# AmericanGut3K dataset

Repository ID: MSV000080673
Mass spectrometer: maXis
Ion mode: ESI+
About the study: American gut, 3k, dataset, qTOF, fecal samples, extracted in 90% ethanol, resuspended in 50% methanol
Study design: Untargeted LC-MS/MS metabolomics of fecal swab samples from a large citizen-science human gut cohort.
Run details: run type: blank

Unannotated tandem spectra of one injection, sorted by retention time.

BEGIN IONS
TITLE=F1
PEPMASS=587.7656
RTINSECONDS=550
87.0430 12
117.0904 55
146.1115 12
175.1322 43
176.1376 12
233.1706 9
234.1810 13
291.2190 10
558.0151 47
586.0479 100
END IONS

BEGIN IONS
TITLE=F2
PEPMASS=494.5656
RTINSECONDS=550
81.0683 3
83.0103 3
141.1656 4
171.0230 4
242.2862 4
281.0737 4
366.9424 4
438.1972 4
492.4258 4
494.5690 100
END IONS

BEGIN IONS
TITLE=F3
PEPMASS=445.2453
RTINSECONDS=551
149.0121 6
169.0542 6
209.1252 7
341.1909 10
359.0429 6
399.2361 11
419.0887 7
429.6726 6
443.3314 62
445.2392 100
END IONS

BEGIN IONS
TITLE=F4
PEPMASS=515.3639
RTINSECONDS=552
87.0417 76
117.0896 77
133.0851 56
190.9020 59
274.1544 54
290.8394 39
512.5026 48
513.1446 52
513.3807 100
513.4977 100
END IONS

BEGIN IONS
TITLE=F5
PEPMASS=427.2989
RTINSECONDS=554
117.0911 7
167.0638 8
190.8963 6
195.1026 7
252.1906 7
271.2143 7
336.3311 10
367.3334 7
393.0698 7
427.3034 100
END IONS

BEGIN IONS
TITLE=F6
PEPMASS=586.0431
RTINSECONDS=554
87.0436 12
117.0904 51
146.1130 27
175.1332 62
204.1591 13
233.1752 31
287.9445 15
475.9948 13
558.0156 49
586.0486 100
END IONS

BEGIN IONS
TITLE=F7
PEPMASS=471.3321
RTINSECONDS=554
87.0520 8
101.0971 11
108.0832 12
135.1176 9
149.1378 9
241.8781 15
468.4246 10
468.5442 12
469.3307 19
471.3296 100
END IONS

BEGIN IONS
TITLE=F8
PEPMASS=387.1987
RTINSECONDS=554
124.0819 7
223.0668 10
283.2627 7
311.2340 8
339.3509 7
340.3472 11
342.2099 7
385.2588 19
385.3068 9
387.1972 100
END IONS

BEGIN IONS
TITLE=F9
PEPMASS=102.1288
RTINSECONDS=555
101.0719 11
102.0909 20
102.1279 100
END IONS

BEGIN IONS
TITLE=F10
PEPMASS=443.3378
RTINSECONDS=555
167.0540 23
244.2285 20
271.1209 23
275.8749 22
303.1707 27
387.2091 32
387.3676 24
398.7825 22
399.2358 100
418.9940 25
END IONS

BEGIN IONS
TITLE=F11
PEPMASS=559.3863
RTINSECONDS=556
84.0471 7
117.0930 9
177.1119 7
207.1523 7
252.2786 7
343.7742 10
511.0385 8
556.3666 9
557.3715 7
559.3839 100
END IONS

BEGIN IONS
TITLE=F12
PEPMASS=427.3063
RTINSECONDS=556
81.0336 8
85.0612 4
85.1045 7
149.1312 6
175.1331 6
214.0160 7
232.1697 4
259.8840 5
424.2964 7
427.3025 100
END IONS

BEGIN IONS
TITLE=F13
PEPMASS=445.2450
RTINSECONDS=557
85.1018 8
116.9968 7
149.0190 7
239.0949 6
360.0318 7
399.2468 16
400.2365 11
443.2952 17
443.3364 60
445.2455 100
END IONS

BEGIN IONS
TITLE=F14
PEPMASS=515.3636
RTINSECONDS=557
168.0396 5
178.9994 5
179.9599 7
191.9080 6
195.1015 5
298.1274 7
347.1385 5
449.2755 7
512.5009 13
515.3585 100
END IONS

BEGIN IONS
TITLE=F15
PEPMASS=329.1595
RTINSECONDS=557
124.0835 8
150.9565 9
151.1585 10
176.9896 8
198.1521 8
241.0686 8
263.9054 11
296.1063 10
327.2398 10
329.1584 100
END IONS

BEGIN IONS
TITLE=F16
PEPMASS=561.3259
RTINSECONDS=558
84.0427 9
90.9732 9
175.1296 7
190.8980 7
282.2759 19
310.3142 18
515.3277 7
559.3862 100
559.5207 15
561.3224 82
END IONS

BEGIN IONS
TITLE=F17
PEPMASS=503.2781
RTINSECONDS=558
176.9954 6
206.0996 6
262.0714 6
330.9238 6
412.2778 5
458.2708 6
458.9395 7
501.3711 13
501.4081 7
503.2813 100
END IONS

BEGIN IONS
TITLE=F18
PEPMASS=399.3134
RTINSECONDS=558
150.0456 67
169.1072 85
188.9127 80
271.1171 72
288.0071 80
299.1676 85
308.2937 72
355.1937 72
361.3503 100
397.2303 87
END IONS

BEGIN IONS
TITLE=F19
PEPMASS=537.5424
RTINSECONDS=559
117.0941 16
225.0451 9
236.1049 11
281.2937 32
282.2810 100
283.2844 36
298.2749 9
299.2955 26
356.0643 10
534.4011 9
END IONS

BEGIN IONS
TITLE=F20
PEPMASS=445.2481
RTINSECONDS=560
117.0874 5
247.1305 5
341.1949 6
343.9966 6
381.8204 5
392.2646 5
399.2329 8
443.2852 17
443.3333 49
445.2419 100
END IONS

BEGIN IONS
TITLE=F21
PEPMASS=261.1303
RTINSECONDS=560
90.9777 7
164.1352 6
205.1280 5
216.0367 5
217.1577 6
228.8899 5
231.8767 6
249.0733 5
261.1329 100
END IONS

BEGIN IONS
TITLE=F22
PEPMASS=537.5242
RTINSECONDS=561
87.0404 24
162.9095 11
223.0670 12
282.2787 100
283.2862 15
299.3045 33
300.3100 19
371.1000 13
535.3320 10
535.4729 11
END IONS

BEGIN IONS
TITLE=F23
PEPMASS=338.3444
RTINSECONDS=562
107.0884 11
114.0852 14
121.0982 10
122.1030 10
166.1648 11
171.0489 14
221.1592 10
241.2447 15
261.0549 12
338.3413 100
END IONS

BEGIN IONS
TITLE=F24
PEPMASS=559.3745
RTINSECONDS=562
81.0693 46
87.0426 100
175.1342 94
193.9672 54
291.2187 73
515.3155 61
515.3425 60
556.5353 70
557.0341 48
557.3556 91
END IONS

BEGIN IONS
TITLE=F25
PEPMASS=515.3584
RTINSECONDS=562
85.1005 7
168.0662 6
170.0974 6
217.0966 5
257.2729 7
298.8202 5
327.2014 4
452.8016 6
457.8182 4
515.3600 100
END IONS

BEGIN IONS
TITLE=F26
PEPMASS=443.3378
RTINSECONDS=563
149.0219 8
171.1154 10
176.1248 13
219.1355 13
277.0017 10
310.9547 7
341.1918 14
399.2298 9
441.3307 7
443.3334 100
END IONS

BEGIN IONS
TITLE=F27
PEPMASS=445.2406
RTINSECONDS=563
108.0874 9
149.1281 8
187.1532 7
359.0348 8
366.7183 8
399.2492 8
429.2868 8
443.2935 12
443.3345 90
445.2413 100
END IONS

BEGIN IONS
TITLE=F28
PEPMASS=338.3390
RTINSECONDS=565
83.0862 13
96.0881 8
110.0985 9
135.1162 12
137.1315 8
171.1594 7
303.3026 9
321.3025 10
321.3292 13
338.3426 100
END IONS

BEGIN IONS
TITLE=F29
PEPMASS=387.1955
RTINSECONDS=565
97.0665 10
109.0641 7
215.1287 5
245.2292 6
339.3432 7
385.1631 5
385.2199 7
385.2559 46
385.3467 12
387.1985 100
END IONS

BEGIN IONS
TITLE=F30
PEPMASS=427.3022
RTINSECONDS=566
97.0989 5
169.0483 4
283.0509 6
344.2704 4
351.1962 3
382.8382 4
391.0995 4
393.2498 4
425.2926 4
427.3040 100
END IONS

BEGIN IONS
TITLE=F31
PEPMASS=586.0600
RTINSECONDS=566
115.0730 28
117.0887 40
190.8990 21
212.9176 23
267.9467 21
413.9756 24
558.0228 100
583.3893 33
583.8596 34
583.9040 28
END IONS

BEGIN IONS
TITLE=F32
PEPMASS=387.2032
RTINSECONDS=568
133.0983 4
157.1251 5
163.9682 5
167.0850 4
299.0899 4
309.2184 4
339.3497 8
341.1931 14
385.2588 40
387.1994 100
END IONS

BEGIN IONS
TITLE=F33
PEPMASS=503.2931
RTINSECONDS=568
90.9756 26
99.0827 25
118.0964 33
237.0172 26
255.1931 30
371.6984 27
457.2794 100
458.2770 34
501.3341 51
501.3675 38
END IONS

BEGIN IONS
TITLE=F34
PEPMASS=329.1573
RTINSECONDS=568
95.0176 9
135.9778 10
174.9821 9
188.0651 9
195.1739 9
218.0901 9
283.1516 18
327.2473 11
327.3434 10
329.1577 100
END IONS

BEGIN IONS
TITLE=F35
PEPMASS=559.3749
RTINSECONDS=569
87.0441 14
90.9769 8
124.0879 6
157.1250 6
190.9027 8
515.3270 8
556.3558 7
557.3578 10
557.4271 7
559.3809 100
END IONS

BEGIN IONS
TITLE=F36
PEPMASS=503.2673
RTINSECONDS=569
84.0418 30
117.0897 27
159.0089 35
343.3796 44
402.9617 28
417.2431 26
421.3819 40
457.2772 100
458.2690 30
501.3475 90
END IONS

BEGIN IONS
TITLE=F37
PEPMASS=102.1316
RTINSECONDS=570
101.0749 5
102.0913 10
102.1272 100
END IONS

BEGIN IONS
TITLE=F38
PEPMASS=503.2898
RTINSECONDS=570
109.1039 29
229.2002 25
235.1085 26
354.9964 28
400.0250 40
428.1982 24
457.2740 100
483.3331 35
501.3336 82
501.3884 96
END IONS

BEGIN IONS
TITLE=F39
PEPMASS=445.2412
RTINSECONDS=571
149.0443 7
150.0277 7
219.0612 6
242.2886 7
355.1879 8
399.2293 7
443.1557 8
443.2318 10
443.3325 86
445.2414 100
END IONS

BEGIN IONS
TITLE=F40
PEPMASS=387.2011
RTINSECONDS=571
95.0501 6
112.0852 6
225.1139 5
304.8259 8
339.3409 11
341.1935 18
345.1176 5
385.2530 24
385.2949 13
387.2024 100
END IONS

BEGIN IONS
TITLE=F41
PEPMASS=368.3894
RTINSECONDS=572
91.0559 11
121.1010 12
183.1910 22
184.1884 9
200.0563 13
323.2499 8
349.2942 11
349.3320 21
351.3133 10
368.3924 100
END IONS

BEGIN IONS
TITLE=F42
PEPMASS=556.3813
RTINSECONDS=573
87.0406 47
190.8980 48
399.2358 33
517.3148 37
518.4875 47
553.3618 100
553.8317 53
554.3764 96
554.4368 93
556.3756 92
END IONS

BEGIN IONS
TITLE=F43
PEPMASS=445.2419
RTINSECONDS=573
187.1456 7
275.8857 9
334.2809 7
383.2792 6
398.4496 7
399.2403 9
443.2086 8
443.2876 16
443.3380 46
445.2399 100
END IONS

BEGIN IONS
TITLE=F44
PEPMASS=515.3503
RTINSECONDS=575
181.9478 10
185.1211 5
190.9025 5
269.0861 5
290.8200 6
313.1806 5
469.3127 4
512.5101 6
513.4993 7
515.3540 100
END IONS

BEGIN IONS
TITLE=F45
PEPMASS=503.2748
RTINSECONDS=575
161.1341 30
168.0773 41
237.0775 61
361.1412 34
457.2760 87
482.4143 32
501.1643 28
501.3364 77
501.3828 100
501.4380 34
END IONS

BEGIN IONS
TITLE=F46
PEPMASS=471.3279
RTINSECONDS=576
90.9665 7
215.1644 9
222.9766 6
303.1919 6
404.3759 6
427.2411 10
442.1118 7
469.3384 12
469.4230 7
471.3290 100
END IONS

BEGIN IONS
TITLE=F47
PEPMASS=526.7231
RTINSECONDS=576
89.0483 7
190.9031 100
191.9017 17
192.9041 15
208.9137 47
509.4056 8
523.6051 29
524.3320 9
524.6034 18
524.8249 9
END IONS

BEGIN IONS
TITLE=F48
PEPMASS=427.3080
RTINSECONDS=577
97.0997 6
97.9336 4
190.9008 4
203.1635 3
233.1775 4
363.2998 3
383.2831 4
425.2617 3
425.3869 4
427.3023 100
END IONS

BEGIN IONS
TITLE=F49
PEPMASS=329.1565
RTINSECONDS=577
95.0801 6
160.9116 6
224.1668 5
283.1507 6
283.1876 8
285.1551 5
285.1818 6
308.0652 6
327.2163 7
329.1607 100
END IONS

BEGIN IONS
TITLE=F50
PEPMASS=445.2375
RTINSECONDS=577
125.0008 5
177.0897 4
198.1479 4
204.1302 6
225.0440 6
399.2344 14
443.2030 6
443.3341 53
443.3826 6
445.2414 100
END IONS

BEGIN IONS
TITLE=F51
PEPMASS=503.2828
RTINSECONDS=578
165.1053 6
206.1415 8
255.2161 4
297.1642 5
399.2469 7
434.1973 6
457.2709 8
501.3219 7
501.3732 8
503.2830 100
END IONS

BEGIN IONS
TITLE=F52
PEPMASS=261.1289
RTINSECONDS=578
107.0835 8
124.0819 7
133.0889 5
162.0819 6
175.1458 6
217.1580 6
218.1013 7
238.8822 5
245.1484 10
261.1312 100
END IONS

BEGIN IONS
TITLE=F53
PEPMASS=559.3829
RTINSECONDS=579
84.0414 7
87.0454 7
101.0916 7
235.2025 7
317.2974 7
386.7466 7
469.3111 7
516.3348 9
557.4431 7
559.3772 100
END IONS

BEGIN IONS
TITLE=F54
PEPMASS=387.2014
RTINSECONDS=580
85.1050 7
168.0818 6
173.0251 10
223.0656 6
339.3473 13
340.2250 7
341.1945 6
385.2576 66
385.2928 8
387.1985 100
END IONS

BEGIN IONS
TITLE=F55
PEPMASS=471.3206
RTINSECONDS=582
89.0591 100
208.9080 67
299.1217 67
325.1218 67
432.9295 75
438.9639 65
468.4037 69
469.1349 67
469.2395 67
469.3696 98
END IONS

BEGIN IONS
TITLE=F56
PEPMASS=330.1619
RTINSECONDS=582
87.0433 53
103.0375 53
162.9070 53
163.9047 66
255.1091 68
268.2806 91
283.1523 100
283.8998 51
296.2230 53
302.8172 51
END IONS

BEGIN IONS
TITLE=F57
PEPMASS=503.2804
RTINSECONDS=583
164.1509 4
261.1777 5
387.1863 4
440.9877 4
457.2814 9
459.2830 4
501.2605 4
501.3381 19
501.3759 15
503.2843 100
END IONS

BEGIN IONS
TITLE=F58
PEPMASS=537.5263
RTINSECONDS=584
117.0711 10
270.1334 11
281.3003 18
281.8008 11
282.2784 100
284.2899 9
285.7891 11
299.3070 25
535.3144 21
535.3920 15
END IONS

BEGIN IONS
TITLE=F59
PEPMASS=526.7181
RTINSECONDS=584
190.9032 100
191.9030 17
208.9093 42
227.9383 9
248.8464 12
268.8163 10
523.5285 9
523.6100 18
524.3209 31
524.6063 13
END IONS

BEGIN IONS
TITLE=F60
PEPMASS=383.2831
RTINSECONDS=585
95.0868 8
138.0531 12
177.1677 10
239.1285 8
325.1875 9
338.3450 20
340.1562 9
381.2316 15
381.2641 15
383.2796 100
END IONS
